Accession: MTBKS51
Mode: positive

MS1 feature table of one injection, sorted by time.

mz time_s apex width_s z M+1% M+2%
586.460 895 3.9e1 8 - - -
468.455 895 8.6e1 3 - - -
658.518 895 7.3e1 4 - - -
421.356 895 5.1e1 25 - - -
521.498 895 3.9e1 4 - - -
747.585 895 3.1e1 15 - - -
484.394 896 1.0e2 69 - - -
487.384 896 3.9e1 11 - - -
455.443 896 3.0e1 4 - - -
466.438 896 9.8e1 10 - - -
490.447 896 6.5e1 6 - - -
283.288 896 6.2e1 7 - - -
522.497 896 5.3e1 8 - - -
527.443 896 4.2e1 8 - - -
411.361 896 3.9e1 5 - - -
394.354 896 3.7e1 7 - - -
484.498 896 3.7e1 6 - - -
448.392 896 3.3e1 8 - - -
357.264 896 3.3e1 3 - - -
145.958 897 4.6e1 7 - - -
426.412 897 3.7e1 6 - - -
427.396 897 3.2e1 7 - - -
615.497 897 3.9e1 9 - - -
634.638 897 3.3e1 7 - - -
410.358 898 8.8e1 11 - - -
566.574 898 4.4e1 5 - - -
286.912 898 3.7e1 14 - - -
141.986 898 1.2e2 6 - - -
335.286 898 5.6e1 6 - - -
396.339 898 5.5e1 6 - - -
450.414 898 5.4e1 9 - - -
534.510 898 4.8e1 9 - - -
618.610 898 4.6e1 6 - - -
546.512 898 4.1e1 5 - - -
436.392 898 3.5e1 5 - - -
501.412 898 3.2e1 9 - - -
496.456 899 9.1e1 3 - - -
584.485 899 5.5e1 5 - - -
401.295 899 5.2e1 7 - - -
513.433 899 4.9e1 5 - - -
102.510 899 4.2e1 19 - - -
790.611 899 3.2e1 11 - - -
443.339 899 3.2e1 3 - - -
528.425 899 1.1e2 27 - - -
480.460 899 9.0e1 21 - - -
570.462 899 8.8e1 4 - - -
536.522 899 5.2e1 7 - - -
564.552 899 5.0e1 10 - - -
100.014 899 4.5e1 40 - - -
602.569 899 4.0e1 7 - - -
379.308 900 4.1e1 7 - - -
479.449 900 4.0e1 6 - - -
703.566 900 3.8e1 5 - - -
463.413 900 3.3e1 5 - - -
616.586 900 3.3e1 5 - - -
608.625 900 4.2e1 4 - - -
494.821 900 3.7e1 15 - - -
574.542 900 3.7e1 4 - - -
549.522 900 3.3e1 5 - - -
511.496 900 3.2e1 5 - - -
646.639 900 3.2e1 6 - - -
423.355 901 5.2e1 6 - - -
560.515 901 4.6e1 3 - - -
533.502 901 3.7e1 8 - - -
439.398 901 3.7e1 2 - - -
394.351 901 3.6e1 6 - - -
593.587 901 3.5e1 10 - - -
554.447 901 3.2e1 2 - - -
141.988 901 1.1e2 4 - - -
476.429 901 7.0e1 15 - - -
524.514 901 5.7e1 6 - - -
542.456 901 5.6e1 4 - - -
156.995 901 3.6e1 5 - - -
149.957 902 6.0e1 19 - - -
592.585 902 4.8e1 7 - - -
590.578 902 4.7e1 4 - - -
440.371 902 1.1e2 4 - - -
419.344 902 5.7e1 6 - - -
380.334 902 4.5e1 9 - - -
379.313 902 4.2e1 5 - - -
659.517 902 3.6e1 7 - - -
596.619 902 3.2e1 6 - - -
632.630 902 3.1e1 4 - - -
512.419 903 7.5e1 14 - - -
445.331 903 6.1e1 9 - - -
479.440 903 5.5e1 8 - - -
493.464 903 5.0e1 8 - - -
456.454 903 4.6e1 7 - - -
183.970 903 3.4e1 15 - - -
526.548 903 3.2e1 7 - - -
470.467 903 5.5e1 4 - - -
481.464 903 4.4e1 11 - - -
557.469 903 4.2e1 11 - - -
588.555 903 4.1e1 6 - - -
156.991 903 3.5e1 3 - - -
357.263 903 3.4e1 4 - - -
368.322 903 3.1e1 5 - - -
496.458 904 1.2e2 2 - - -
615.520 904 4.7e1 5 - - -
509.500 904 4.1e1 3 - - -
730.567 904 3.3e1 4 - - -
614.502 904 1.1e2 11 - - -
438.396 904 9.4e1 21 - - -
476.427 904 6.4e1 26 - - -
584.487 904 6.2e1 4 - - -
453.424 904 5.0e1 14 - - -
606.610 904 4.4e1 8 - - -
286.907 904 4.4e1 7 - - -
158.968 904 4.2e1 16 - - -
469.462 904 3.5e1 16 - - -
141.962 905 1.1e2 19 - - -
466.436 905 1.1e2 22 - - -
478.443 905 9.5e1 12 - - -
485.389 905 5.6e1 7 - - -
558.503 905 4.1e1 5 - - -
428.417 905 3.3e1 5 - - -
537.525 905 3.3e1 6 - - -
649.662 905 3.1e1 4 - - -
480.463 905 1.2e2 10 - - -
504.463 905 8.7e1 19 - - -
464.425 905 7.4e1 9 - - -
145.960 905 5.8e1 7 - - -
245.886 905 4.6e1 19 - - -
602.563 905 3.9e1 5 - - -
420.358 905 3.8e1 3 - - -
486.400 905 3.7e1 5 - - -
224.993 905 3.0e1 4 - - -
380.339 906 5.8e1 9 - - -
560.517 906 5.3e1 3 - - -
465.425 906 4.4e1 3 - - -
638.651 906 3.4e1 4 - - -
270.286 906 3.2e1 8 - - -
115.970 906 6.3e1 4 - - -
566.578 906 5.9e1 5 - - -
286.912 906 4.1e1 6 - - -
412.388 906 4.0e1 6 - - -
790.595 906 3.6e1 4 - - -
534.512 907 9.0e1 5 - - -
716.556 907 4.2e1 13 - - -
662.665 907 3.4e1 5 - - -
702.552 907 7.1e1 7 - - -
546.509 907 7.1e1 6 - - -
516.455 907 7.0e1 14 - - -
552.551 907 6.8e1 6 - - -
580.586 907 6.2e1 6 - - -
760.591 907 5.1e1 12 - - -
632.627 907 5.1e1 6 - - -
436.391 907 4.8e1 14 - - -
616.480 907 4.6e1 2 - - -
174.964 907 4.5e1 18 - - -
483.474 907 4.4e1 4 - - -
434.378 907 3.1e1 9 - - -
468.453 908 1.1e2 8 - - -
454.378 908 7.4e1 5 - - -
519.473 908 5.8e1 3 - - -
596.630 908 3.5e1 5 - - -
408.370 908 5.5e1 26 - - -
574.532 908 5.4e1 9 - - -
421.357 908 5.0e1 14 - - -
443.349 908 4.6e1 6 - - -
535.505 908 4.5e1 13 - - -
610.648 908 4.2e1 8 - - -
435.373 908 4.2e1 9 - - -
153.958 908 3.9e1 13 - - -
607.602 908 3.7e1 4 - - -
660.656 908 3.3e1 7 - - -
571.481 909 6.5e1 20 - - -
313.913 909 5.2e1 8 - - -
659.529 909 3.9e1 4 - - -
848.648 909 3.2e1 9 1 50 -
564.559 909 6.9e1 5 1 56 -
566.569 909 6.6e1 6 - - -
571.474 909 6.4e1 6 - - -
419.344 909 4.6e1 4 - - -
111.328 909 3.4e1 19 - - -
804.617 909 3.3e1 5 - - -
623.629 909 3.3e1 9 - - -
224.995 909 3.2e1 20 - - -
137.969 909 3.1e1 20 - - -
593.591 909 3.1e1 7 - - -
560.527 910 5.7e1 9 - - -
462.410 910 5.5e1 11 - - -
597.496 910 3.8e1 4 - - -
427.394 910 3.3e1 9 - - -
478.440 910 7.7e1 7 - - -
584.499 910 6.7e1 7 - - -
447.367 910 4.8e1 13 - - -
539.535 910 3.9e1 12 - - -
474.412 910 3.4e1 7 - - -
594.598 911 6.8e1 12 - - -
156.994 911 4.9e1 14 - - -
117.963 911 3.5e1 31 - - -
300.901 911 3.2e1 6 - - -
284.917 911 8.5e1 51 - - -
493.458 911 6.3e1 8 - - -
487.389 911 6.2e1 8 - - -
554.455 911 6.0e1 3 - - -
517.457 911 6.0e1 10 - - -
604.579 911 5.7e1 9 - - -
502.439 911 5.6e1 22 - - -
